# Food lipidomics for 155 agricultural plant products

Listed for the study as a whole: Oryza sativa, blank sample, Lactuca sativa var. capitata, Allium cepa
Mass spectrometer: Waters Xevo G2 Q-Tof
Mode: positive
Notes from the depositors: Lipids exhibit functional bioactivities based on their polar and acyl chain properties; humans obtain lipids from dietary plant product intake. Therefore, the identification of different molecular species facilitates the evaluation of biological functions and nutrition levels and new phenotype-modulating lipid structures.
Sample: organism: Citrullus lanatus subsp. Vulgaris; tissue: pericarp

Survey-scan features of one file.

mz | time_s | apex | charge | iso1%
147.932 | 633 | 1.4e3 | - | -
170.151 | 633 | 6.5e2 | - | -
207.160 | 633 | 5.1e2 | - | -
183.149 | 633 | 8.5e2 | 1 | 14
938.808 | 633 | 4.0e2 | - | -
171.150 | 633 | 5.3e2 | - | -
129.100 | 633 | 4.7e2 | - | -
978.935 | 633 | 4.2e2 | - | -
938.854 | 634 | 8.7e2 | - | -
158.152 | 634 | 5.0e2 | - | -
976.857 | 634 | 3.6e2 | - | -
197.161 | 634 | 3.2e2 | - | -
980.862 | 634 | 4.7e2 | 1 | 31
878.881 | 635 | 4.6e2 | - | -
939.895 | 635 | 7.1e2 | - | -
878.863 | 635 | 7.0e2 | - | -
171.147 | 635 | 5.0e2 | - | -
938.845 | 636 | 6.1e2 | - | -
142.126 | 636 | 5.6e2 | - | -
125.106 | 636 | 4.6e2 | - | -
979.916 | 636 | 3.3e2 | - | -
862.858 | 636 | 7.0e2 | - | -
837.855 | 636 | 4.5e2 | - | -
978.905 | 636 | 7.3e2 | - | -
836.842 | 637 | 7.5e2 | - | -
450.356 | 637 | 7.4e2 | - | -
139.122 | 637 | 5.0e2 | - | -
820.822 | 637 | 4.0e2 | - | -
137.108 | 637 | 3.8e2 | - | -
199.174 | 637 | 5.2e2 | - | -
111.093 | 637 | 4.4e2 | - | -
979.895 | 637 | 4.3e2 | - | -
184.148 | 637 | 4.0e2 | - | -
688.482 | 637 | 3.6e2 | - | -
213.187 | 637 | 3.5e2 | - | -
894.560 | 637 | 3.1e2 | - | -
195.123 | 637 | 7.9e2 | - | -
155.117 | 637 | 6.1e2 | - | -
877.852 | 637 | 4.0e2 | - | -
251.187 | 637 | 3.9e2 | - | -
